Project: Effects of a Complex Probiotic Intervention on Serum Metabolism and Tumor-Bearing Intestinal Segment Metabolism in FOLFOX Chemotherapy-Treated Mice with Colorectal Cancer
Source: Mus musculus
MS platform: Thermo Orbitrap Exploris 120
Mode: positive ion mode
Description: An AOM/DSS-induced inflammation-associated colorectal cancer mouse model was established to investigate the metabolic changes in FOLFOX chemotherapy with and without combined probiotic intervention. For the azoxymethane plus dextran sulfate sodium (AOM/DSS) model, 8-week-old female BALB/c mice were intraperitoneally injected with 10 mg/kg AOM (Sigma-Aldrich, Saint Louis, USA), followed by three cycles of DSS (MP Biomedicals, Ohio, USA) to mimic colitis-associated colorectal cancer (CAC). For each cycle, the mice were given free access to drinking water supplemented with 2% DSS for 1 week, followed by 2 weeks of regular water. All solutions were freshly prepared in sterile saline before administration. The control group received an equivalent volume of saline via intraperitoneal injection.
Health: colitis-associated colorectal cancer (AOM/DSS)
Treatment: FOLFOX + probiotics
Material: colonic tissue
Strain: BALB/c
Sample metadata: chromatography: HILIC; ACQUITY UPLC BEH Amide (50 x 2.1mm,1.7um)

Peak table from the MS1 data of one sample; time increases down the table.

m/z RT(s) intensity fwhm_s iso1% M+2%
326.088 53 2.5e6 5 19 -
235.119 53 1.8e6 7 13 -
303.166 53 4.8e5 4 - -
290.134 53 4.0e5 7 - -
332.316 53 3.6e5 3 - -
258.145 53 3.4e5 3 - -
214.253 53 3.3e5 7 - -
439.143 53 3.2e5 18 - -
177.102 53 2.8e5 3 - -
317.182 53 2.6e5 5 - -
400.306 53 1.3e6 3 25 -
110.071 53 1.0e6 27 - -
260.160 53 9.7e5 3 - -
468.280 53 9.5e5 14 21 -
319.227 53 5.1e5 3 - -
566.333 53 4.4e5 3 - -
377.230 53 3.9e5 4 - -
301.216 53 3.1e5 3 - -
104.070 53 2.7e5 6 - -
272.294 54 7.9e5 4 - -
877.580 54 3.1e5 3 - -
284.295 54 2.6e5 5 - -
335.221 55 1.8e6 10 20 -
317.211 55 1.3e6 6 22 -
262.139 55 1.3e6 5 - -
449.266 55 1.1e6 12 25 -
300.289 55 6.8e5 3 - -
313.154 55 5.2e5 7 - -
169.061 55 4.0e5 19 - -
325.103 55 3.6e5 10 - -
282.279 55 3.0e5 3 - -
341.073 55 2.9e5 3 - -
702.398 55 2.9e5 3 - -
424.342 55 2.7e5 17 - -
207.076 55 2.7e5 21 - -
356.104 55 2.7e5 4 - -
252.109 55 2.6e5 5 - -
371.229 55 6.8e5 13 - -
149.071 55 5.8e5 21 - -
256.069 55 4.9e5 4 - -
88.076 55 4.7e5 25 - -
240.095 55 4.3e5 4 - -
273.090 55 4.2e5 5 - -
316.284 55 3.8e5 4 - -
502.314 55 3.2e5 13 - -
337.085 55 2.7e5 20 - -
288.155 56 1.6e6 6 14 -
313.273 56 9.3e5 13 19 -
175.086 56 5.3e5 23 - -
97.039 56 3.9e5 27 - -
304.284 56 3.8e5 3 - -
104.992 56 2.7e5 18 - -
206.066 56 2.6e5 19 - -
507.269 57 1.8e6 9 24 -
407.240 57 1.7e6 5 24 -
70.029 57 1.6e6 26 - -
523.243 57 1.5e6 9 21 -
170.092 57 1.4e6 10 8 -
400.342 57 1.1e6 17 25 -
423.214 57 1.1e6 6 23 -
530.345 57 9.1e5 11 25 -
122.081 57 5.0e5 21 - -
446.399 57 3.7e5 5 - -
113.046 57 3.2e5 19 - -
271.140 57 2.5e5 5 - -
248.124 57 8.9e5 4 - -
199.999 57 5.4e5 16 - -
142.035 57 3.3e5 19 - -
167.048 57 3.0e5 17 - -
355.248 57 2.9e5 5 - -
351.216 57 2.7e5 9 - -
186.221 58 2.6e6 10 13 -
165.051 58 1.9e6 19 - -
140.002 58 8.5e5 18 - -
393.225 58 5.7e5 15 - -
86.060 58 5.0e5 29 - -
321.059 58 3.4e5 5 - -
200.996 58 2.9e5 23 - -
151.061 59 1.4e6 7 - -
74.060 59 9.5e5 15 - -
283.103 59 7.7e5 7 - -
87.055 59 5.9e5 27 - -
140.118 59 5.0e5 25 - -
158.165 59 4.1e5 13 - -
72.081 59 3.2e5 21 - -
244.129 59 2.5e6 4 11 -
181.028 59 9.3e5 21 - -
119.081 59 9.0e5 5 - -
199.001 59 6.8e5 23 - -
126.102 59 2.9e5 22 - -
124.024 59 2.8e5 16 - -
678.470 59 2.5e5 14 - -
150.112 60 2.3e6 5 - -
272.160 60 1.4e6 9 17 -
334.155 60 1.1e6 4 20 -
132.102 60 6.8e5 28 - -
183.061 60 4.7e5 17 - -
409.199 60 4.2e5 15 - -
88.050 61 2.7e5 24 - -
275.048 61 2.5e5 8 - -
307.074 61 1.1e6 7 17 -
305.153 61 7.4e5 10 - -
247.119 61 3.2e5 6 - -
232.129 62 2.5e6 3 10 -
184.064 62 6.6e5 5 - -
375.130 62 5.1e5 6 - -
270.085 62 4.3e5 3 - -
254.111 62 3.8e5 4 - -
161.071 62 3.1e5 23 - -
350.211 63 6.2e5 9 - -
323.109 63 3.4e5 5 - -
368.167 63 3.2e5 4 - -
239.102 63 2.9e5 5 - -
331.205 63 1.4e6 5 17 -
262.139 63 9.9e5 5 - -
177.066 63 5.3e5 23 - -
650.439 63 4.3e5 11 36 -
468.405 63 4.2e5 12 32 -
300.253 63 3.9e5 10 - -
136.062 64 1.8e6 6 5 -
251.048 64 2.8e5 11 - -
733.996 65 7.5e5 9 - -
730.002 65 3.3e5 9 - -
326.215 65 3.2e5 11 - -
716.024 65 2.9e5 9 - -
731.999 65 6.6e5 7 - -
735.993 65 5.8e5 8 - -
79.230 65 5.7e5 3 - -
741.098 65 5.6e5 9 - -
739.101 65 5.6e5 9 - -
204.097 65 5.2e5 4 - -
79.008 65 5.0e5 3 - -
79.452 65 4.5e5 3 - -
743.095 65 4.4e5 9 - -
737.990 65 3.7e5 7 - -
267.058 65 3.5e5 5 - -
737.104 65 3.2e5 7 - -
720.018 65 2.7e5 9 - -
235.107 66 6.1e5 11 - -
718.021 66 3.5e5 10 - -
675.093 66 2.4e5 4 - -
204.086 67 1.9e6 7 8 -
236.113 67 1.6e6 7 9 -
222.097 67 9.0e5 8 10 -
186.076 67 6.3e5 8 - -
244.079 67 5.6e5 11 - -
262.103 67 4.1e5 5 - -
338.050 67 3.4e6 9 - -
340.047 67 2.8e6 11 - -
177.043 67 2.8e6 17 - -
285.047 67 2.4e6 6 - -
179.040 67 2.3e6 11 - -
113.034 67 2.1e6 5 5 -
707.075 67 2.1e6 9 7 -
245.076 67 1.8e6 5 11 -
336.053 67 1.7e6 11 - -
283.050 67 1.6e6 6 - -
287.044 67 1.5e6 6 - -
721.055 67 1.2e6 10 - -
342.044 67 1.2e6 10 - -
446.053 67 9.4e5 8 - -
79.230 67 9.0e5 7 - -
499.057 67 8.7e5 6 - -
444.056 67 8.0e5 11 - -
79.008 67 8.0e5 6 - -
181.037 67 7.6e5 11 - -
79.452 67 7.2e5 6 - -
552.060 67 6.7e5 8 - -
497.059 67 6.6e5 7 - -
660.063 67 6.6e5 5 - -
501.054 67 6.4e5 6 - -
554.057 67 6.3e5 5 - -
448.050 67 5.9e5 9 - -
553.058 67 5.2e5 7 - -
289.041 67 5.0e5 7 - -
873.074 67 4.9e5 14 - -
605.063 67 4.6e5 6 43 92
286.103 67 4.5e5 7 - -
662.060 67 4.4e5 6 - -
551.061 67 4.3e5 7 - -
79.674 67 3.8e5 7 - -
78.786 67 3.7e5 8 - -
550.062 67 3.3e5 6 - -
154.061 67 3.3e5 7 - -
344.041 67 3.0e5 10 - -
503.051 67 2.9e5 7 - -
232.044 67 2.6e5 7 - -
315.106 67 2.5e5 5 - -
658.066 68 6.0e5 7 - -
391.053 68 5.5e5 7 - -
393.050 68 5.4e5 7 - -
872.076 68 3.9e5 15 - -
656.070 68 3.5e5 6 - -
871.077 68 3.1e5 7 - -
395.047 68 3.1e5 7 - -
389.056 68 2.7e5 6 - -
609.057 68 2.6e5 7 - -
450.047 68 2.4e5 9 - -
90.091 69 3.8e5 30 - -
138.043 70 1.6e6 2 - -
